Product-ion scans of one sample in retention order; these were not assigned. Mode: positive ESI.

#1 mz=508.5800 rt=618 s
65.905 11
102.001 11
102.093 11
147.016 10
148.926 9
158.968 8
172.141 12
176.062 9
184.887 8
193.097 10
204.913 9
216.922 14
220.105 10
228.231 9
233.024 8
238.049 8
256.260 19
270.306 9
286.310 8
357.131 9
459.502 8
508.581 100

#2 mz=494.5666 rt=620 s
80.951 15
99.117 13
122.927 15
147.120 11
153.013 16
162.049 12
167.047 12
184.889 13
198.858 13
201.206 13
220.953 13
221.903 13
233.025 15
242.846 12
253.044 11
253.932 13
270.275 11
309.103 14
320.858 11
409.138 13
421.221 12
494.567 100

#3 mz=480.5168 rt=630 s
120.984 6
147.006 6
158.964 6
176.030 7
176.069 5
184.895 6
216.922 14
218.918 6
226.951 12
227.949 6
240.159 5
255.113 6
313.321 6
316.051 7
337.104 5
344.868 6
361.987 6
422.483 6
436.456 7
441.291 5
445.293 6
480.515 100

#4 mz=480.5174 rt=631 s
48.009 7
100.081 9
123.116 7
147.002 6
150.932 7
162.049 7
163.071 7
167.075 9
177.997 6
186.893 7
190.041 7
217.932 6
228.235 11
254.279 7
256.267 12
293.078 8
299.126 8
312.334 6
315.161 6
337.102 7
457.763 7
480.515 100

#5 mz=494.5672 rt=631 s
87.978 9
134.014 9
138.910 10
147.014 10
151.103 9
158.974 10
162.994 10
169.199 9
176.063 9
184.889 10
202.896 9
208.889 9
210.046 12
232.892 10
233.023 11
242.280 11
254.761 9
270.324 8
300.813 9
309.110 9
396.210 10
494.569 100

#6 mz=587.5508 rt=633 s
74.979 9
138.905 17
145.096 8
147.011 9
184.892 9
186.897 8
193.004 9
216.918 12
224.049 10
227.067 9
284.822 14
337.016 11
337.115 9
337.158 9
362.789 9
369.885 8
392.168 8
420.756 10
469.326 8
486.667 8
585.402 10
587.551 100

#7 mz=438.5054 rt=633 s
105.002 11
120.984 11
152.011 11
152.971 8
155.147 10
176.065 9
184.890 8
184.980 10
214.256 13
216.917 8
226.952 9
236.170 9
242.286 11
243.897 12
255.053 10
263.123 10
298.242 9
316.291 8
320.149 9
379.164 8
380.198 10
438.505 100

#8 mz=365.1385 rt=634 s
82.945 74
85.102 66
90.977 74
145.065 57
147.009 56
162.999 70
183.184 90
210.051 100
215.777 39
217.128 93
218.172 50
234.064 91
240.100 79
264.977 81
318.129 63
339.092 43

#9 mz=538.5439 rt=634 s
158.969 24
169.168 15
175.038 14
201.945 14
216.923 23
226.875 16
242.855 16
281.300 44
282.278 100
283.283 46
298.723 18
299.304 79
300.310 43
316.078 16
337.100 22
373.169 13
453.734 14
477.223 13
520.554 13
536.575 77
536.622 40
538.550 13

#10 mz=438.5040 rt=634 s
80.948 8
87.980 9
128.956 8
147.013 13
148.011 9
156.137 8
157.983 10
168.037 8
176.065 14
190.016 8
210.051 8
214.252 7
227.994 10
249.728 9
255.844 8
259.776 7
272.905 8
299.125 8
304.988 8
363.168 9
372.102 8
438.505 100

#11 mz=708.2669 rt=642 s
133.088 8
139.108 9
210.922 9
218.921 8
225.873 8
226.956 8
259.959 8
290.944 10
331.209 9
335.070 10
352.895 9
354.057 11
383.086 13
497.883 8
667.239 100
668.239 23
669.240 56
670.232 10
671.230 16
685.246 16
687.265 9
708.275 10

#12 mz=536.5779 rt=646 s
126.067 10
174.016 9
176.064 10
184.972 9
190.035 9
206.890 11
214.031 10
216.929 10
218.924 9
224.272 10
233.029 11
255.015 9
277.049 12
282.279 52
283.277 18
284.299 16
285.296 9
299.304 30
365.204 10
492.541 10
520.590 9
536.582 100

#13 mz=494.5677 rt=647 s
59.968 14
91.878 18
105.004 21
134.999 16
147.924 18
176.020 22
176.065 16
184.888 30
240.981 15
253.037 19
264.879 15
265.994 16
268.294 17
270.287 17
321.146 17
321.930 16
337.885 18
346.782 17
366.168 15
385.137 16
421.232 17
494.570 100

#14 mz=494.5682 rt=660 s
90.973 8
96.928 17
104.994 12
119.980 12
122.979 8
129.983 9
132.980 9
134.016 10
136.007 11
152.089 9
161.129 8
162.051 8
176.065 8
195.972 12
208.885 8
239.053 10
270.314 8
357.075 11
416.456 11
477.926 9
480.511 8
494.564 100

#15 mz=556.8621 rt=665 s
49.012 100
132.992 80
133.082 91
138.907 95
158.969 75
167.044 80
177.112 79
216.925 74
222.979 84
226.953 87
230.981 75
233.025 82
234.015 82
302.822 86
303.117 86
311.189 75
352.900 80
397.223 83
409.094 75
426.788 75
490.103 76
554.874 75

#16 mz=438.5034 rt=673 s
96.926 8
105.004 8
147.013 8
158.966 6
162.053 6
163.141 6
166.094 8
176.075 8
178.009 7
184.888 7
186.220 7
189.003 6
201.205 7
205.047 8
216.925 7
256.222 6
284.087 8
315.068 6
315.188 7
368.230 9
436.400 7
438.502 100

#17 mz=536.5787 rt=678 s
88.075 6
90.975 7
111.026 5
133.003 5
147.011 11
158.015 5
168.035 5
175.034 6
184.885 5
216.919 5
239.182 5
254.284 9
282.275 22
283.282 7
284.293 14
299.059 5
300.309 5
350.401 5
359.189 5
408.177 5
437.199 5
536.578 100

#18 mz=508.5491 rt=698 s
80.950 12
120.000 14
132.983 13
135.004 14
167.003 14
174.043 14
176.031 12
176.066 12
184.891 13
199.041 13
202.059 15
206.877 11
210.054 13
211.046 11
214.975 11
226.951 12
233.025 16
256.264 23
284.295 16
369.201 12
506.531 11
508.548 100

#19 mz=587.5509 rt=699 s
80.955 14
90.976 22
138.107 11
185.882 10
190.902 14
197.188 12
206.888 12
208.883 13
216.923 25
226.950 10
239.980 11
262.936 11
273.122 12
280.916 12
310.849 11
327.285 11
333.007 10
362.967 13
408.965 11
548.240 10
585.556 11
587.551 100

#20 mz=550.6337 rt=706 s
87.976 15
90.977 12
91.057 16
104.005 13
153.064 14
158.961 38
175.130 16
198.861 15
206.888 15
216.922 22
217.040 15
217.075 14
218.923 28
226.950 16
233.022 14
254.283 14
277.095 12
288.933 13
297.296 17
508.543 27
548.620 15
550.628 100

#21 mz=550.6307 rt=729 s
135.010 19
155.065 13
158.964 16
161.895 14
162.996 35
191.015 13
263.958 14
269.005 13
282.319 12
289.062 18
309.998 14
313.026 15
318.817 14
322.923 16
323.208 13
342.925 16
429.169 13
485.120 16
501.977 13
509.549 21
548.621 15
550.634 100

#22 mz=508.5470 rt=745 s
90.981 4
91.981 4
97.104 4
103.007 4
109.101 5
114.883 5
133.979 5
150.095 4
240.904 4
256.262 9
256.318 4
277.025 4
284.297 12
296.025 4
298.297 4
303.009 4
315.015 5
336.986 4
340.366 7
408.788 4
506.553 5
508.546 100

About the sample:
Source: Homo sapiens
MS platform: maXis
Preparation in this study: Sputum thawed, extracted with ethyl acetate/methanol or ethanol, diluted in methanol with ampicillin standard; UPLC Kinetex C18 column, 0.1% formic acid water/acetonitrile gradient, Bruker maXis impact qTOF.
Material: mouth rinse
Method: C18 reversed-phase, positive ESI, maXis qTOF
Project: Cross Sectional CF Sputum Samples
